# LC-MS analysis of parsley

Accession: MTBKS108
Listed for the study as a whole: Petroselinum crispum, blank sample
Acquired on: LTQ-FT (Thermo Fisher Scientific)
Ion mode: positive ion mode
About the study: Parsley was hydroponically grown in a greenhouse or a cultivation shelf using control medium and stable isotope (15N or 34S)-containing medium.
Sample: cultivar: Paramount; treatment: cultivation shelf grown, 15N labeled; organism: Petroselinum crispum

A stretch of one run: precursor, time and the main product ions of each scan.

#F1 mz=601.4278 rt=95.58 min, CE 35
{"mz": [584.4960,566.0471,583.4250,566.7143,225.1162,510.5682,389.4363,524.3002,209.0200,221.0301,390.7346,514.7079,518.7502,472.3804,428.7411,249.0967,301.3153,585.5358],
 "rel_int": [100,30,29,27,14,10,10,10,7,6,6,6,5,5,5,5,4,4]}

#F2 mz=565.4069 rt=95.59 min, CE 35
{"mz": [271.1801,547.4242,433.0930,473.4089,357.4084,509.4976,397.3029,345.3498,221.1507,529.4313,385.4651,233.1841,359.2787,187.1422,209.1250,435.3182,301.3755,491.3230],
 "rel_int": [100,59,50,32,15,15,10,9,7,6,6,6,6,6,5,5,5,5]}

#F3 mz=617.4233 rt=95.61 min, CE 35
{"mz": [599.3982,431.4257,581.3880,559.3790,377.3392,181.0754,221.1267,391.3466],
 "rel_int": [100,23,13,8,5,4,4,4]}

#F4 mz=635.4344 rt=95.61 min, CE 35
{"mz": [617.5814,616.7983,599.5821,618.5033,575.3729,335.3365,574.6057,603.3066,573.7518,261.3290,547.2860,591.2415,371.8672,461.3871,548.0168,563.3848,467.3795,565.5864],
 "rel_int": [100,66,65,37,31,23,20,17,15,14,14,14,12,12,11,11,11,10]}

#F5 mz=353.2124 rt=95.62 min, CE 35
{"mz": [255.1390,203.1890,335.3106,269.2178,271.2480,253.1883,297.2375,191.0842,163.0753,148.9460,311.2261,151.0320,215.0469,279.1765,225.2368,229.1648,293.2855,217.1369],
 "rel_int": [100,71,62,38,32,31,17,13,13,12,12,10,9,8,8,7,7,6]}

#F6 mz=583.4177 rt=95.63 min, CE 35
{"mz": [565.4645,566.5054,491.4565,375.3905,547.4677,492.5775,221.1925,509.5530,225.1871,525.6195,283.2464,235.1765,527.4986,275.3078,425.2494,548.4360,343.2698,233.1328],
 "rel_int": [100,45,24,13,10,9,8,7,7,6,6,5,5,5,5,5,5,5]}

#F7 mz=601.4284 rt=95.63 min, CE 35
{"mz": [584.4333,566.5493,583.6275,361.3544,221.0911,240.0992,506.4893,394.2286,565.6631,224.1675],
 "rel_int": [100,31,28,11,7,6,6,5,4,4]}

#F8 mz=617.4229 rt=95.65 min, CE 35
{"mz": [599.4302,431.4023,581.4597,559.5486,391.4288],
 "rel_int": [100,16,10,7,5]}

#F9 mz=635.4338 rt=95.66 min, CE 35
{"mz": [617.5005,599.4420,618.4394,305.1910,405.9311,589.1337,619.2606,309.1172,313.0129,463.1863,272.1047,575.0552,616.4005,613.5284,511.6609,576.9334,591.2366,551.5485],
 "rel_int": [100,22,13,10,9,8,8,8,8,7,7,7,7,6,5,5,5,5]}

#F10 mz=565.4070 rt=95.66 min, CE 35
{"mz": [271.1921,547.3723,433.0304,473.3791,509.4616,221.1600,301.2155,289.2273,491.4271,291.1139,507.5480,529.5471,298.2085,181.1540,329.2936,385.3926,331.2966,287.3195],
 "rel_int": [100,66,43,34,11,11,10,9,9,8,8,8,8,7,7,7,7,7]}

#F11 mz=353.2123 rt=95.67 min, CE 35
{"mz": [255.0917,203.1665,335.3862,269.1815,271.0974,253.1828,311.2451,163.0102,297.1622,191.1614,151.0893,215.1760,149.0132,217.0856,293.2364,325.2505,225.1357,279.1588],
 "rel_int": [100,71,66,35,33,25,21,18,16,15,13,13,11,9,8,8,7,7]}

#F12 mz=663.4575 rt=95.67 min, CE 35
{"mz": [607.3604,608.3943,551.3527,552.3543,495.3693],
 "rel_int": [100,65,41,24,4]}

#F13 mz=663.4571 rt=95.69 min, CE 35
{"mz": [607.3777,551.3983,495.4019],
 "rel_int": [100,45,5]}

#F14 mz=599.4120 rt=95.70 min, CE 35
{"mz": [581.5287,221.1847,507.5055,563.4207,391.3240,377.3455,431.3626,580.8784,419.2424,299.2983,249.2391,209.1561,327.2445,203.0880,543.4482,445.4443,379.4510,233.2171],
 "rel_int": [100,47,46,26,26,24,23,20,19,15,11,11,9,9,9,8,8,8]}

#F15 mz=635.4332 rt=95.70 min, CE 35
{"mz": [617.4824,616.4189,387.0052,618.3137,599.4815,441.1234,463.5193,492.5095,183.1717,369.2819,523.3928,329.3723,503.1589,512.6016,290.0828,580.1516,479.5200,429.3998],
 "rel_int": [100,30,13,10,9,8,7,7,6,6,6,6,5,5,5,5,5,5]}

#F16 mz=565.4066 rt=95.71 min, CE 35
{"mz": [271.0949,547.5427,433.2446,473.4382,357.3672,221.2247,509.3646,331.2725,301.2734,409.4365,491.4462,546.7592,397.4059,265.1830,299.2014,385.1022,275.1782,323.3920],
 "rel_int": [100,76,46,26,16,12,11,9,9,8,8,8,8,7,6,6,6,5]}

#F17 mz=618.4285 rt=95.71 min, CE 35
{"mz": [602.5486,584.4671,583.8136,601.7037,384.2322,226.1945,366.3785,222.0800,385.3891,373.2878,592.9474,237.2532,286.2027,397.3184,273.2635,503.4639,562.6217,383.2307],
 "rel_int": [100,94,78,65,41,29,28,26,26,23,22,22,20,20,20,19,17,17]}

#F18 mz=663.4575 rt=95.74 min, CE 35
{"mz": [607.4366,551.3821,495.4050],
 "rel_int": [100,47,5]}

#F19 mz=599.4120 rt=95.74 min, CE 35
{"mz": [581.4758,507.4420,221.0861,563.4100,431.4153,391.3016,377.3855,541.4464,299.2668,247.1187,287.2272,295.2188,313.3414,223.1792,525.5128,365.1082,387.4121,401.3996],
 "rel_int": [100,29,27,16,16,15,13,11,9,8,8,8,7,7,7,6,6,6]}

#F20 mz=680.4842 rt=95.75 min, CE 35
{"mz": [662.5377,608.3099,455.1294,583.0828,493.4062,371.3064,663.6781,590.8723,620.5594,597.1247,517.9460,664.8927,556.1509,622.7834,536.2831,478.4615,460.4846,447.5433],
 "rel_int": [100,49,39,33,28,25,24,22,21,21,20,20,17,17,17,17,15,15]}

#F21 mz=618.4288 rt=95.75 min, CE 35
{"mz": [584.4264,602.4305,601.6492,583.4791,415.2743,603.3504,605.0733,334.8846,223.1875,566.7963,363.7704,362.2943,328.3220,457.2853,365.2885,527.4955,431.5168,476.3895],
 "rel_int": [100,74,58,39,23,22,21,21,19,18,18,17,17,15,15,15,15,15]}

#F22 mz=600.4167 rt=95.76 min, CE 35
{"mz": [582.5580,581.5256,221.2130,564.3597,508.5274,507.4545,392.3390,223.2400,391.2797,299.3208,388.2855,207.1017,378.3885,365.3278,431.4275,432.4011,419.3690,420.3975],
 "rel_int": [100,48,47,46,32,26,24,23,22,19,17,16,16,15,15,14,13,13]}

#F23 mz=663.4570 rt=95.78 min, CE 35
{"mz": [607.3705,551.2972,495.3954],
 "rel_int": [100,47,5]}

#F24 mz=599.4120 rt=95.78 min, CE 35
{"mz": [581.4897,221.2037,507.4266,431.4437,391.4408,563.5614,377.3626,287.2315,541.5063,299.3304,233.2563,441.4485,387.4583,261.1202,365.4196,209.2371,311.1945,525.4089],
 "rel_int": [100,37,36,26,15,14,12,10,9,8,8,7,7,7,7,6,6,6]}

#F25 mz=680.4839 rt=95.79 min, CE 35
{"mz": [662.3305,300.7879,663.6721,590.5121,671.2986,447.4402,411.3372,266.1187,649.5302,387.1300,661.4409,562.2824,524.6286,592.4898,646.4539,593.3752,620.5671,424.4706],
 "rel_int": [100,36,32,31,29,29,26,25,25,23,23,20,18,16,15,15,15,15]}

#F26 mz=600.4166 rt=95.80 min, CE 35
{"mz": [582.5864,581.4979,221.1356,432.4180,564.3704,508.4616,391.3179,392.2149,542.5806,507.4867,224.9615,273.2839,377.2343,209.1559,263.2634,271.1815,375.3363,260.8774],
 "rel_int": [100,48,31,19,18,12,10,10,9,9,9,8,6,6,6,6,6,6]}

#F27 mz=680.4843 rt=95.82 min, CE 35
{"mz": [663.4371,662.2772,634.9075,638.9180,404.9969,570.3484,537.9865,505.3880,595.2084,661.6042,497.5518,207.1681,327.4073,606.6533,536.0908,477.5739,336.2587,323.0979],
 "rel_int": [100,39,32,16,12,12,11,10,10,9,8,8,8,8,7,7,6,6]}

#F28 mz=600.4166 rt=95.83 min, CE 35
{"mz": [582.5556,581.5276,221.1837,508.4333,564.4898,432.3870,233.1487,207.2238,209.2524,377.9409,507.4575,542.5465,374.3016,211.1097,347.7026,222.1065,419.6639,313.3616],
 "rel_int": [100,49,43,27,19,18,17,17,16,14,12,11,11,10,10,9,9,8]}

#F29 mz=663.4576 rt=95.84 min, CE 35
{"mz": [607.4017,608.3694,551.3113,552.3711],
 "rel_int": [100,73,37,30]}

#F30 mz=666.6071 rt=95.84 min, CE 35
{"mz": [610.3928,648.3546,554.3604,609.3669,439.3387,525.0602,378.3002,553.4222,465.3494,620.7443,630.5614,415.2462,349.3929,532.4914,408.2878,617.6309,471.4675],
 "rel_int": [100,62,48,14,8,8,8,7,6,6,6,5,5,5,5,4,4]}

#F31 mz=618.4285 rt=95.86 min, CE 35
{"mz": [601.4014,600.5029,582.6114,583.4860,221.1632,255.2295,225.2248,432.0829,383.4570,490.4078,491.3030,415.3732,197.0297,273.2900,222.0756,209.1548,392.3862,276.2182],
 "rel_int": [100,96,71,65,23,22,22,22,19,18,17,16,12,12,11,11,11,11]}

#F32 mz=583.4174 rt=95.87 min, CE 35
{"mz": [565.4706,491.5163,547.4057,221.0862,564.5977,509.4205,403.3854,225.1147,343.4236,349.2031,527.6732,301.3090,331.2196,247.1618,207.0159,283.2883,415.2852,375.4178],
 "rel_int": [100,22,13,11,9,8,6,6,6,5,5,5,5,5,5,5,5,4]}

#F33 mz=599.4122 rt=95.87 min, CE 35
{"mz": [583.4606,565.2380,582.6495,508.4836,509.4201,221.1246,300.3123,375.3063,233.0821,263.1675,397.3638,283.3398,209.2206,503.5471,515.8482,251.3035,207.0064,419.3131],
 "rel_int": [100,32,27,14,11,11,11,8,7,6,5,5,5,5,5,5,5,5]}

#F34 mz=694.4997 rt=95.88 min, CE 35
{"mz": [663.3863,607.3751],
 "rel_int": [100,6]}

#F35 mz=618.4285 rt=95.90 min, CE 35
{"mz": [599.4539,600.4891,582.5773,581.6901,431.3579,221.1266,559.5291,225.1813,233.0626,383.3954,299.3238,285.0845,331.2021,209.1255,432.3437,211.1754,365.2575,377.2334],
 "rel_int": [100,53,50,24,15,13,12,12,10,10,7,7,6,6,6,6,6,6]}

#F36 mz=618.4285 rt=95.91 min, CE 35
{"mz": [600.4886,601.5191,583.5239,582.4941,383.4042,233.2119,225.1925,414.2092,255.2744,550.3898,365.2161,415.3503,221.1197,283.1666,299.2563,181.0412,377.3530,432.5257],
 "rel_int": [100,95,89,40,23,21,19,17,16,16,14,14,13,12,11,11,10,10]}

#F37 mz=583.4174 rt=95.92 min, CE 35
{"mz": [565.4382,491.5676,564.5681,221.1613,375.4300,547.4993,509.4245,343.3336,247.1422,425.4505,301.2902,507.5284,361.4206,207.1369,363.1948,209.1165,331.2504,503.5253],
 "rel_int": [100,43,19,17,14,13,12,11,9,8,8,8,7,6,6,6,6,5]}

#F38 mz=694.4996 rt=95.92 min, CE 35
{"mz": [663.3638,607.4837],
 "rel_int": [100,6]}

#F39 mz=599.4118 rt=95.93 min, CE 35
{"mz": [583.5429,582.8511,221.1832,565.3887,509.6154,392.1981,300.2885,383.0162,508.3975,525.4400,283.0366,524.4052,225.2203,431.3900,211.0760,371.3085,385.0979,420.8424],
 "rel_int": [100,29,25,24,11,9,7,7,7,7,7,6,6,5,5,5,5,5]}

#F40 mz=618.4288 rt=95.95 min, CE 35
{"mz": [599.4492,600.5157,582.4551,581.6399,221.0664,431.2653,414.4568,559.4313,490.1983,263.2460,233.1588,383.3593,223.1423,391.1414,225.0340,457.3383,211.1321,197.0608],
 "rel_int": [100,53,41,17,16,16,10,7,7,7,7,7,7,6,6,6,6,6]}

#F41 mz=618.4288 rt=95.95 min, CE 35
{"mz": [600.5128,601.5019,583.3337,582.4044,415.5093,233.1759,221.1692,364.1660,383.4207,550.5347,255.2402,430.5172,247.1723,414.4125,560.8066,365.4117,337.3641,225.0406],
 "rel_int": [100,86,78,48,20,19,18,17,16,16,16,16,14,14,14,13,13,13]}

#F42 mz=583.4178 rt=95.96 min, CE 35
{"mz": [565.5234,491.5108,564.6237,547.5482,509.4094,221.2088,527.3936,207.0432,375.4036,403.4857,237.0734,351.2645,411.4935,473.4477,225.1667,359.1009,343.0500,287.1355],
 "rel_int": [100,40,37,21,12,12,10,9,9,8,7,7,7,6,6,6,5,5]}

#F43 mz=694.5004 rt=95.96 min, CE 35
{"mz": [663.4003,607.4337],
 "rel_int": [100,7]}

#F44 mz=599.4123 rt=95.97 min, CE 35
{"mz": [583.5339,221.2359,582.4312,565.7688,299.2350,194.9470,207.0641,209.1290,225.2588,300.2878,377.3875,363.3072,555.2722,419.4727,509.5501,227.0162,564.9622,443.2083],
 "rel_int": [100,26,24,14,13,11,10,9,9,8,7,7,7,7,6,5,5,5]}

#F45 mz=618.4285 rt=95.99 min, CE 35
{"mz": [599.4675,600.4417,582.5512,431.3264,581.4626,559.4557,225.0365,221.1900,383.3108,391.2784,575.5328,287.1977,490.5076,337.3802,299.2283,255.0636,365.3837,560.4682],
 "rel_int": [100,54,40,20,13,12,11,10,10,9,8,7,7,6,6,6,6,6]}

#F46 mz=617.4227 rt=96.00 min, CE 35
{"mz": [599.4620,431.3419,598.6889,581.5316,559.5047,263.1801,563.3295,377.2912,209.1750],
 "rel_int": [100,18,13,10,8,6,6,5,5]}

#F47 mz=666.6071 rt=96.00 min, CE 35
{"mz": [610.4846,554.4497,609.3751,327.3351,648.9032,632.4709,447.6581,613.7265,631.3276,265.2672,372.2574,622.5694,617.5083,578.0714,439.2754,649.5782,639.1127,564.1738],
 "rel_int": [100,23,16,9,8,8,7,7,6,6,6,5,5,5,5,5,5,4]}

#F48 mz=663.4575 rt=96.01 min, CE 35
{"mz": [607.3461,608.3674,551.3337,552.3674],
 "rel_int": [100,59,40,23]}

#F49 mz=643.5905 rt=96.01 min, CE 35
{"mz": [625.4814,599.6069,545.5108,455.3835,371.2106,561.9126,487.3239,607.3776,395.1345,626.6565,596.9617,574.8206,396.9778,329.1363,544.5442,425.3871,334.2167,621.1694],
 "rel_int": [100,19,19,14,14,13,11,11,10,9,8,8,8,8,8,8,7,7]}

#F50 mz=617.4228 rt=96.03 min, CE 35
{"mz": [599.6028,598.8598,431.3495,581.5173,559.4927,221.2122,525.1613,377.1697,209.0236,391.3088],
 "rel_int": [100,24,17,11,8,7,6,5,4,4]}

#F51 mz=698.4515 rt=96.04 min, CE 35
{"mz": [501.4617,645.4414,666.3776,519.1597,483.4778,599.6287,409.4911,663.2581],
 "rel_int": [100,37,32,13,9,8,5,5]}

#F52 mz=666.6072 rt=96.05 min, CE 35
{"mz": [610.4572,609.6262,553.4680,648.6095,521.9510,554.4407,649.4706,608.4584,342.0862,475.3278,576.6870,606.7633,327.1450,517.9518,522.6833,290.9004,259.1217,520.2319],
 "rel_int": [100,27,23,20,15,13,12,9,9,8,8,8,7,7,7,6,6,6]}

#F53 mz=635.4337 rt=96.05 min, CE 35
{"mz": [617.5808,616.8410,599.2098,599.9963,581.6891,535.5276,479.4446,393.3698,618.4495,387.9653,583.2044,387.1323,344.1097,588.2615,207.2026,297.3063,432.1691,455.3036],
 "rel_int": [100,57,18,16,14,10,10,10,9,9,9,8,8,8,8,7,7,7]}

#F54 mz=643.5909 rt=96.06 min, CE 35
{"mz": [625.5176,626.9273,371.0332,583.3627,543.4028,607.6877,437.4589,549.6431,447.3177,455.4268,608.5046,383.2798,598.5699,508.2955,611.4824,297.3242,372.1892,570.1795],
 "rel_int": [100,23,16,14,12,12,12,12,11,10,10,10,9,9,8,8,8,8]}

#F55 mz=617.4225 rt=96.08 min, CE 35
{"mz": [599.3846,581.4659,431.3336,575.5703,209.2011,377.3643,285.2861,391.4642,559.5052,523.3222,220.9739],
 "rel_int": [100,17,17,5,5,5,5,5,4,4,4]}

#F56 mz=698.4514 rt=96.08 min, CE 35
{"mz": [501.4851,645.4149,666.5199,483.4817,680.5433,519.4771,679.4562,665.8304,599.7549,627.5063],
 "rel_int": [100,38,25,19,10,9,8,6,5,5]}

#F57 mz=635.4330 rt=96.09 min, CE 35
{"mz": [617.3724,618.0853,255.2237,256.2561,395.9844,599.3389,249.1199,445.2949,463.8176,577.3597,447.4388,373.3349,388.6631,271.2390,428.4326,239.2152,417.4019,542.6263],
 "rel_int": [100,24,14,13,11,11,11,9,7,7,7,6,6,6,6,6,5,5]}

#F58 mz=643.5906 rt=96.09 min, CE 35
{"mz": [625.3168,485.5724,514.6592,620.1923,615.4200,432.0940,602.4650,601.6769,444.3073,584.9200,594.5009,435.9944,599.3156,263.2271,533.6530,539.5599,371.7522,391.1664],
 "rel_int": [100,13,12,12,11,10,10,9,9,8,8,8,7,7,7,6,6,6]}

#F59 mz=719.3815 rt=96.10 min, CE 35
{"mz": [700.5174,441.2465,701.4114,584.4957,583.6345,536.5261,653.5383,349.2531,535.2192,577.6153,691.5988,368.9852,619.7281,690.4435,520.2614,535.8871,683.3543,643.5787],
 "rel_int": [100,64,46,35,24,20,18,15,15,14,14,13,13,12,12,11,10,10]}

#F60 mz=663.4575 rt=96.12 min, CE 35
{"mz": [607.3638,551.3845,495.3925],
 "rel_int": [100,46,5]}

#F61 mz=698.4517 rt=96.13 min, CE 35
{"mz": [501.5358,645.3691,666.4868,483.4732,519.4649,663.3746,599.6006,627.4487,679.7156,680.4385,667.5746],
 "rel_int": [100,34,24,13,12,11,9,6,5,5,4]}

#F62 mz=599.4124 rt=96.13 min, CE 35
{"mz": [581.4802,221.1225,507.4788,431.4028,391.4271,563.4528,541.4727,209.1846,580.8241,233.1398,413.4349,365.4022,223.0629,419.3721,387.3604,401.3729,543.4282,277.2578],
 "rel_int": [100,43,42,17,16,14,14,14,11,11,9,9,9,9,8,8,7,6]}

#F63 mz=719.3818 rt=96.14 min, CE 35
{"mz": [584.5853,700.8455,583.4742,441.2147,519.4655,690.6432,682.5713,478.3348,477.5632,496.3606,523.5840,271.2026,531.1998,355.3819,419.0937,505.2335,659.4843,621.5735],
 "rel_int": [100,43,30,23,23,14,14,12,12,11,10,9,9,8,8,8,8,7]}

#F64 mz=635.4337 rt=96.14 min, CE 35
{"mz": [617.3113,599.3000,379.2310,618.1418,437.3378,248.3015,287.0900,607.2590,272.3314,589.4208,600.3310,461.4176,444.7762,228.2655,325.3991,501.3868,575.3021,222.2572],
 "rel_int": [100,20,11,9,8,7,6,6,5,5,5,5,5,5,5,5,5,4]}

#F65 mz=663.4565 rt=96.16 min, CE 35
{"mz": [607.3545,551.3132,495.4088],
 "rel_int": [100,43,5]}

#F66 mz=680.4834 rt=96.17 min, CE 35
{"mz": [301.1800,661.7189,662.7292,597.8367,504.5480,398.1547,293.0663,663.4437,595.5123,637.6801,570.4708,580.1384,576.3101,620.5663,627.5956,245.1869,423.4508,321.7725],
 "rel_int": [100,80,79,39,36,34,34,29,24,23,23,22,22,21,20,20,19,18]}

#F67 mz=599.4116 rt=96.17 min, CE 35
{"mz": [581.4209,507.4897,221.1771,391.4166,563.4083,431.3400,419.2847,209.0960,541.4699,387.4086,223.1622,225.0685,543.2450,413.4252,417.4247,289.3500,233.0847,375.3894],
 "rel_int": [100,29,27,22,14,11,9,8,7,7,6,5,5,5,5,5,4,4]}

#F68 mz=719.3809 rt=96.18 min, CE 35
{"mz": [700.6540,701.6595,441.2172,584.3745,535.2838,682.7741,583.1306,562.6461,651.5447,672.9261,564.3142,373.2952,467.2996,513.1845,618.5834,403.4125,688.1055,483.5583],
 "rel_int": [100,55,42,39,13,12,10,10,10,10,10,9,9,8,7,7,6,6]}

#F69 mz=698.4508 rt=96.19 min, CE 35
{"mz": [501.4423,645.4089,502.3997,483.3788,519.5565,663.4009,681.5731,646.4639,627.2457],
 "rel_int": [100,33,32,14,13,13,8,8,5]}

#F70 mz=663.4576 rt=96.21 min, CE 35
{"mz": [607.4297,551.3245,495.3587],
 "rel_int": [100,42,5]}

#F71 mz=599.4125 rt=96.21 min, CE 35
{"mz": [581.5425,221.1819,507.3297,563.5711,391.2319,431.5011,419.4051,543.4984,539.4183,413.2993,541.4094,525.5237,377.3717,251.2897,223.2202,365.4238,239.1336,209.1639],
 "rel_int": [100,50,47,30,25,23,15,13,12,12,12,12,12,9,9,9,8,8]}

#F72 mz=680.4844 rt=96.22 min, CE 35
{"mz": [662.3265,663.2374,549.0373,301.1954,597.9802,631.4732,474.2267,309.2280,429.1237,645.3315,637.4494,448.2986,521.7972,301.8078,379.1789,577.2939,519.4124,611.6443],
 "rel_int": [100,48,37,33,27,26,21,18,16,15,15,15,15,15,14,14,12,12]}

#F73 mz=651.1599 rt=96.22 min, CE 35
{"mz": [271.0178,519.2255,565.2399,475.2988,632.8637],
 "rel_int": [100,68,6,4,4]}

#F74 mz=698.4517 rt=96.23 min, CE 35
{"mz": [501.4309,645.4706,502.4383,483.4866,646.4380,519.4197,681.6094,663.4835,680.6717,484.5267,609.4744,409.3978,627.5240],
 "rel_int": [100,26,24,14,12,11,9,8,7,4,4,4,4]}
